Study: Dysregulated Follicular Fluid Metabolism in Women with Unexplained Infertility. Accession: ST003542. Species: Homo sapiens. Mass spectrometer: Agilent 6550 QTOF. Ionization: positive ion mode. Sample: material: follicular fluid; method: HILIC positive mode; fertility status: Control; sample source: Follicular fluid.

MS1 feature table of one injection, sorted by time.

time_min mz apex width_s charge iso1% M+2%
3.71 352.1868 7.7e3 84 - - -
3.71 295.1298 7.5e3 79 - - -
3.71 160.1065 7.3e3 66 - - -
3.71 149.0230 6.1e3 75 - - -
3.71 262.0694 5.8e3 53 - - -
3.71 549.2917 5.4e3 90 - - -
3.71 177.0563 4.8e3 53 - - -
3.71 482.3980 4.3e3 35 - - -
3.71 239.1474 4.3e3 95 - - -
3.71 140.0803 4.2e3 75 - - -
3.71 186.1223 4.2e3 79 - - -
3.71 589.4513 4.0e3 59 - - -
3.71 900.7905 3.5e3 62 - - -
3.71 391.2805 3.4e3 76 - - -
3.71 491.3670 3.3e3 33 - - -
3.71 439.2182 3.1e3 62 - - -
3.71 125.0695 3.0e3 53 - - -
3.71 624.6170 2.9e3 43 - - -
3.71 553.3820 2.8e3 66 - - -
3.71 573.3201 2.8e3 23 - - -
3.71 537.3952 2.7e3 43 - - -
3.71 388.1466 2.6e3 23 - - -
3.71 388.2513 2.6e3 87 - - -
3.77 201.1002 6.8e3 79 - - -
3.77 366.1666 6.4e3 72 - - -
3.77 114.1012 6.2e3 59 - - -
3.77 157.1433 6.0e3 75 - - -
3.77 309.1452 5.9e3 75 - - -
3.77 515.4080 5.5e3 72 - - -
3.77 137.0252 5.4e3 63 - - -
3.77 346.1399 5.2e3 69 - - -
3.77 213.1686 5.0e3 90 - - -
3.77 218.0828 5.0e3 75 - - -
3.77 155.0804 4.9e3 75 - - -
3.77 516.4177 4.1e3 69 - - -
3.77 231.1430 4.0e3 72 - - -
3.77 191.0723 3.8e3 46 - - -
3.77 229.1634 3.8e3 75 - - -
3.77 111.0902 3.6e3 75 - - -
3.77 225.1686 3.3e3 110 - - -
3.77 224.1294 3.0e3 81 - - -
3.77 120.0641 3.0e3 17 - - -
3.77 321.1634 2.8e3 69 - - -
3.77 202.1153 2.7e3 23 - - -
3.77 447.3420 2.4e3 40 - - -
3.83 119.0845 1.1e4 79 - - -
3.83 302.2297 1.0e4 34 - - -
3.83 113.1062 9.1e3 96 - - -
3.83 268.1743 7.4e3 90 - - -
3.83 135.0095 7.3e3 53 - - -
3.83 212.0939 7.1e3 66 - - -
3.83 340.2458 6.9e3 34 - - -
3.83 333.1061 5.8e3 53 - - -
3.83 485.2853 5.8e3 85 - - -
3.83 432.2342 5.6e3 72 - - -
3.83 218.2045 4.6e3 72 - - -
3.83 128.1167 4.4e3 72 - - -
3.83 680.4721 4.4e3 69 1 67 -
3.83 127.0850 4.2e3 84 - - -
3.83 488.3538 4.0e3 109 - - -
3.83 437.1984 4.0e3 69 - - -
3.83 494.2620 3.8e3 77 - - -
3.83 311.1612 3.8e3 81 - - -
3.83 327.2492 3.5e3 99 - - -
3.83 211.1177 3.4e3 62 - - -
3.83 455.1144 3.2e3 37 - - -
3.83 559.5106 3.2e3 78 - - -
3.83 216.1322 3.1e3 66 - - -
3.83 294.1896 3.0e3 104 - - -
3.83 283.1732 3.0e3 87 - - -
3.83 313.2302 2.9e3 20 - - -
3.83 427.2972 2.9e3 63 - - -
3.83 284.1707 2.9e3 78 - - -
3.83 253.1632 2.8e3 95 - - -
3.83 145.0963 2.8e3 72 - - -
3.83 601.3503 2.7e3 30 - - -
3.83 332.2739 2.7e3 59 - - -
3.83 437.2380 2.6e3 49 - - -
3.83 435.2272 2.4e3 56 - - -
3.83 577.3953 2.4e3 33 - - -
3.83 157.0960 2.3e3 23 - - -
3.83 130.1578 2.3e3 30 - - -
3.88 297.1453 1.0e4 75 - - -
3.88 473.2601 1.0e4 65 1 41 -
3.88 328.2455 9.8e3 34 - - -
3.88 283.1299 8.0e3 68 - - -
3.88 124.0854 7.4e3 76 - - -
3.88 423.2231 7.0e3 81 - - -
3.88 174.1218 6.8e3 72 - - -
3.88 593.5921 6.1e3 93 1 43 108
3.88 623.6137 6.0e3 62 - - -
3.88 200.1852 5.8e3 75 - - -
3.88 184.1060 5.2e3 69 - - -
3.88 302.3025 4.4e3 98 - - -
3.88 246.2402 4.0e3 98 - - -
3.88 225.1324 3.8e3 90 - - -
3.88 168.1113 3.7e3 90 - - -
3.88 198.1219 3.7e3 84 - - -
3.88 425.2050 3.4e3 71 - - -
3.88 112.0859 3.2e3 66 - - -
3.88 166.0952 3.0e3 59 - - -
3.88 214.1177 2.8e3 37 - - -
3.88 243.1413 2.7e3 53 - - -
3.88 540.5301 2.7e3 93 - - -
3.88 297.2381 2.7e3 33 - - -
3.88 291.1344 2.3e3 40 - - -
3.94 290.2665 8.2e3 98 - - -
3.94 230.2456 7.6e3 90 - - -
3.94 380.1821 7.3e3 75 - - -
3.94 242.1267 6.7e3 91 - - -
3.94 532.3966 6.3e3 72 - - -
3.94 289.1190 5.0e3 81 - - -
3.94 241.1636 4.7e3 90 - - -
3.94 434.2378 3.8e3 75 - - -
3.94 280.1755 3.2e3 62 - - -
3.94 318.2967 2.9e3 75 - - -
3.94 169.0957 2.9e3 68 - - -
3.94 272.2559 2.7e3 78 - - -
3.94 338.2284 2.6e3 19 - - -
3.94 245.1584 2.6e3 69 - - -
3.94 451.2195 2.6e3 62 - - -
3.94 448.2544 2.3e3 26 - - -
3.99 354.1670 6.3e3 68 - - -
3.99 152.1165 5.0e3 95 - - -
3.99 368.1816 4.7e3 81 - - -
3.99 251.0327 4.6e3 38 - - -
3.99 386.2870 4.0e3 65 - - -
3.99 280.1368 3.9e3 101 - - -
3.99 363.2017 3.5e3 68 - - -
3.99 209.1378 3.3e3 98 - - -
3.99 395.2325 2.8e3 78 - - -
4.04 300.2128 6.7e3 19 - - -
4.04 230.1846 3.8e3 31 - - -
4.04 326.1741 2.9e3 55 - - -
4.10 734.6135 8.8e3 34 - - -
4.10 635.4576 4.7e3 37 - - -
4.10 762.6410 4.6e3 34 - - -
4.10 633.4431 4.0e3 25 - - -
4.10 831.6263 3.2e3 12 - - -
4.10 339.2093 2.3e3 15 - - -
4.15 839.6889 8.4e3 25 1 45 -
4.15 312.2128 6.4e3 32 - - -
4.15 779.5955 4.7e3 29 1 67 -
4.15 821.6403 4.1e3 39 1 70 -
4.15 678.5529 3.0e3 21 - - -
4.20 841.7040 4.7e3 34 1 54 -
4.20 358.2537 3.1e3 25 - - -
4.20 925.5608 2.3e3 13 - - -
4.25 755.5985 1.0e4 24 1 44 -
4.25 847.6003 6.0e3 18 1 48 -
4.25 274.1978 4.3e3 21 - - -
4.25 821.5852 3.9e3 18 - - -
4.30 795.5752 1.0e4 18 1 70 -
4.30 743.5953 6.8e3 19 - - -
4.30 512.3329 6.7e3 40 - - -
4.30 715.5680 5.9e3 21 1 45 -
4.30 112.8944 2.6e3 36 - - -
4.36 124.9984 8.6e3 33 - - -
4.36 723.5331 7.6e3 15 - - -
4.36 897.6268 7.1e3 40 1 52 -
4.36 685.5572 5.9e3 18 - - -
4.36 774.5373 3.8e3 12 - - -
4.36 553.3697 2.8e3 15 - - -
4.39 748.5210 9.6e3 15 1 54 -
4.39 790.5089 7.6e3 12 - - -
4.39 788.4933 6.6e3 12 - - -
4.39 682.4499 6.1e3 18 - - -
4.39 754.5722 5.8e3 21 - - -
4.39 762.4782 5.7e3 11 - - -
4.39 755.5428 4.8e3 15 - - -
4.39 778.5649 4.3e3 12 - - -
4.45 820.5177 1.0e4 27 1 48 -
4.45 822.5316 9.4e3 24 1 49 -
4.45 728.5538 9.3e3 11 - - -
4.45 764.5076 6.6e3 11 1 62 -
4.45 608.4587 3.0e3 12 - - -
4.45 850.5607 2.8e3 24 - - -
4.45 364.2571 2.7e3 11 - - -
4.45 844.5158 2.6e3 17 - - -
4.45 846.5305 2.5e3 14 - - -
4.49 603.5228 6.7e3 24 - - -
4.49 575.4879 5.3e3 27 1 44 -
4.49 647.5060 4.9e3 11 - - -
4.49 848.5478 4.4e3 30 - - -
4.49 579.3922 3.2e3 30 - - -
4.49 738.4766 2.9e3 11 - - -
4.49 613.2415 2.7e3 37 - - -
4.49 598.3764 2.6e3 19 - - -
4.49 553.3072 1.9e3 28 - - -
4.55 552.3956 1.1e4 15 - - -
4.55 538.3815 1.1e4 16 - - -
4.55 285.0977 9.1e3 15 - - -
4.55 608.3041 8.9e3 15 - - -
4.55 592.4636 7.1e3 15 - - -
4.55 170.0584 7.0e3 15 - - -
4.55 308.1819 6.8e3 15 1 34 -
4.55 117.0564 6.2e3 15 - - -
4.55 588.3365 6.0e3 15 - - -
4.55 196.0718 5.9e3 21 - - -
4.55 716.5151 5.7e3 11 - - -
4.55 143.0727 5.6e3 21 - - -
4.55 718.4245 5.3e3 115 - - -
4.55 115.0529 5.1e3 17 - - -
4.55 590.4479 4.6e3 12 - - -
4.55 483.2923 4.2e3 82 - - -
4.55 594.4790 4.2e3 11 - - -
4.55 636.2514 3.9e3 12 - - -
4.55 590.3398 3.0e3 12 - - -
4.55 466.2751 1.8e3 15 - - -
4.59 501.2322 1.1e4 16 - - -
4.59 582.4166 6.0e3 22 - - -
4.59 528.3401 4.8e3 16 - - -
4.59 564.4324 4.7e3 13 - - -
4.59 487.2752 4.5e3 13 - - -
4.64 258.1079 7.8e3 13 - - -
4.64 483.2451 4.2e3 13 - - -
4.71 476.3074 8.0e3 23 - - -
4.71 653.4420 4.8e3 19 - - -
4.71 464.3085 3.6e3 13 - - -
4.76 963.6312 8.6e3 10 - - -
4.76 719.5627 7.7e3 13 - - -
4.76 608.2224 7.1e3 30 - - -
4.76 450.2924 5.4e3 13 - - -
4.76 516.3035 4.4e3 13 - - -
4.76 610.2214 3.7e3 25 - - -
4.76 492.3054 3.5e3 13 - - -
4.76 709.4662 2.3e3 13 - - -
4.81 386.2860 7.3e3 17 - - -
4.86 569.2153 1.1e4 62 - - -
4.86 453.1634 1.0e4 28 - - -
4.86 360.2695 8.1e3 25 - - -
4.86 440.2730 7.9e3 10 - - -
4.86 423.1662 6.2e3 14 - - -
4.86 742.5641 3.8e3 24 - - -
4.93 577.3804 1.2e4 21 1 44 -
4.93 721.4985 8.7e3 26 1 54 -
4.93 138.1009 7.0e3 49 - - -
4.93 473.2609 6.8e3 33 - - -
4.93 813.6134 5.8e3 44 - - -
4.93 311.2102 5.0e3 44 - - -
4.93 531.3405 4.7e3 21 - - -
4.93 551.3542 4.5e3 38 - - -
4.93 343.2921 3.7e3 15 - - -
4.93 389.7526 3.6e3 44 - - -
4.93 744.5777 3.6e3 48 - - -
4.93 324.1954 3.6e3 32 - - -
4.93 666.4275 3.3e3 43 - - -
4.93 398.7582 3.2e3 35 - - -
4.93 611.2833 3.2e3 38 - - -
4.99 565.5611 1.1e4 41 1 39 -
4.99 540.3556 1.1e4 22 1 43 -
4.99 394.2451 1.0e4 39 - - -
4.99 526.3355 9.6e3 19 1 48 -
4.99 483.3022 8.7e3 15 - - -
4.99 426.2747 8.5e3 44 - - -
4.99 349.0804 8.2e3 38 - - -
4.99 338.3387 8.0e3 41 - - -
4.99 251.0328 7.1e3 30 - - -
4.99 538.3402 7.0e3 23 1 52 -
4.99 502.2968 6.5e3 15 - - -
4.99 553.3650 5.7e3 36 - - -
4.99 410.2733 5.7e3 32 - - -
4.99 265.0481 5.6e3 26 - - -
4.99 768.5793 5.5e3 44 - - -
4.99 533.3500 5.1e3 47 - - -
4.99 595.3872 5.0e3 42 - - -
4.99 552.3510 4.9e3 55 - - -
4.99 186.1223 4.7e3 41 - - -
4.99 281.1499 4.6e3 21 - - -
4.99 127.0852 4.5e3 38 - - -
4.99 363.2374 4.5e3 44 - - -
4.99 654.4274 4.4e3 47 - - -
4.99 278.0432 4.4e3 27 - - -
4.99 212.8497 4.3e3 19 - - -
4.99 296.2046 4.3e3 154 - - -
4.99 383.2409 4.2e3 36 - - -
4.99 505.3252 4.1e3 18 - - -
4.99 408.2606 4.1e3 32 - - -
4.99 325.2261 4.1e3 41 - - -
4.99 491.3089 4.1e3 44 - - -
4.99 390.7579 4.0e3 41 - - -
4.99 424.2629 4.0e3 28 - - -
4.99 609.3821 4.0e3 41 - - -
4.99 652.4121 3.9e3 45 - - -
4.99 419.2277 3.9e3 46 - - -
4.99 370.2436 3.8e3 41 - - -
4.99 438.2792 3.8e3 48 - - -
4.99 441.2887 3.7e3 41 - - -
4.99 300.2007 3.7e3 35 - - -
4.99 425.2773 3.7e3 44 - - -
4.99 489.3142 3.6e3 52 - - -
4.99 361.2378 3.6e3 41 - - -
4.99 485.2947 3.5e3 35 - - -
4.99 549.3541 3.5e3 30 - - -
4.99 326.2625 3.4e3 28 - - -
4.99 611.3870 3.4e3 49 - - -
4.99 360.2335 3.4e3 41 - - -
4.99 517.3861 3.4e3 15 - - -
4.99 141.1005 3.3e3 35 - - -
4.99 216.1323 3.2e3 35 - - -
4.99 461.7985 3.1e3 23 - - -
4.99 382.7534 3.1e3 35 - - -
4.99 623.3911 3.0e3 44 - - -
4.99 340.1913 3.0e3 38 - - -
4.99 624.4081 2.9e3 28 - - -
4.99 423.2694 2.6e3 33 - - -
5.05 263.1036 1.2e4 46 - - -
5.05 479.0745 1.1e4 35 - - -
5.05 271.2216 9.1e3 29 - - -
5.05 332.2729 8.2e3 22 - - -
5.05 261.2372 7.8e3 22 - - -
5.05 413.2684 7.8e3 52 - - -
5.05 467.2987 7.2e3 36 - - -
5.05 243.2265 6.9e3 26 - - -
5.05 481.3153 6.4e3 26 - - -
5.05 485.1041 6.3e3 27 - - -
5.05 531.4027 6.3e3 41 - - -
5.05 147.1588 6.0e3 29 - - -
5.05 218.1979 5.9e3 25 - - -
5.05 150.1106 5.7e3 41 - - -
5.05 242.1267 5.7e3 44 - - -
5.05 411.2716 5.7e3 49 - - -
5.05 355.2416 5.5e3 44 - - -
5.05 427.2906 5.4e3 41 - - -
5.05 395.2343 5.4e3 38 - - -
5.05 356.2336 5.4e3 41 - - -
5.05 375.3155 5.3e3 15 - - -
5.05 354.2315 5.2e3 41 - - -
5.05 699.1300 5.1e3 27 - - -
5.05 111.0903 5.1e3 49 - - -
5.05 328.2788 5.1e3 25 - - -
5.05 550.2912 5.1e3 15 - - -
5.05 597.3737 4.9e3 47 - - -
5.05 202.1782 4.9e3 41 - - -
5.05 484.3087 4.7e3 61 - - -
5.05 385.2991 4.6e3 25 - - -
5.05 432.2781 4.5e3 46 - - -
5.05 478.0775 4.3e3 31 - - -
5.05 230.2455 4.3e3 38 - - -
5.05 289.2320 4.3e3 22 - - -
5.05 327.7180 4.3e3 43 - - -
5.05 509.3143 4.2e3 27 - - -
5.05 285.2370 4.2e3 32 - - -
5.05 275.2529 4.2e3 32 - - -
5.05 403.3097 4.2e3 19 - - -
5.05 304.2946 4.1e3 44 - - -
5.05 284.2055 4.1e3 44 - - -
5.05 347.2279 4.0e3 43 - - -
5.05 399.3148 3.9e3 28 - - -
5.05 190.2010 3.9e3 15 - - -
5.05 318.2957 3.9e3 15 - - -
5.05 327.2124 3.8e3 41 - - -
5.05 593.3731 3.7e3 38 - - -
5.05 356.2724 3.7e3 39 - - -
5.05 371.3223 3.7e3 15 - - -
5.05 396.2542 3.6e3 38 - - -
5.05 418.2728 3.6e3 41 - - -
5.05 591.3649 3.6e3 24 - - -
5.05 102.1269 3.6e3 27 - - -
5.05 100.1108 3.5e3 31 - - -
5.05 607.4251 3.5e3 26 - - -
5.05 385.2608 3.5e3 23 - - -
5.05 391.7539 3.4e3 41 - - -
5.05 245.1582 3.4e3 31 - - -
5.05 246.2404 3.4e3 30 - - -
5.05 214.2004 3.3e3 19 - - -
5.05 209.1377 3.3e3 41 - - -
5.05 432.2350 3.3e3 27 - - -
5.05 130.1323 3.2e3 15 - - -
5.05 327.2476 3.2e3 35 - - -
5.05 616.3274 3.2e3 19 - - -
5.05 212.1851 3.2e3 26 - - -
5.05 256.2109 3.2e3 35 - - -
5.05 463.3001 3.1e3 36 - - -
5.05 353.1916 3.1e3 31 - - -
5.05 365.2224 3.0e3 28 - - -
5.05 375.2539 2.9e3 44 - - -
5.05 409.2621 2.9e3 35 - - -
5.05 345.2259 2.7e3 38 - - -
5.05 584.3902 2.6e3 28 - - -
5.11 470.0915 7.5e3 31 - - -
5.11 111.0532 5.9e3 38 - - -
5.11 691.1440 5.4e3 31 - - -
5.11 111.0435 5.3e3 48 - - -
5.11 320.7115 4.7e3 46 2 58 -
5.11 124.0854 4.6e3 41 - - -
5.11 168.1115 4.3e3 38 - - -
5.11 433.2810 4.0e3 44 - - -
5.11 299.2076 3.9e3 35 - - -
5.11 555.3535 3.9e3 31 - - -
5.11 434.2797 3.6e3 44 - - -
5.11 396.2582 3.5e3 36 - - -
5.11 391.2701 3.4e3 31 - - -
5.11 451.2992 3.1e3 38 - - -
5.11 446.7909 3.0e3 41 - - -
5.11 436.2574 2.9e3 29 - - -
5.17 152.1164 5.8e3 46 - - -
5.17 369.2265 4.7e3 41 - - -
5.17 419.2717 4.7e3 38 - - -
5.17 285.1923 3.9e3 44 - - -
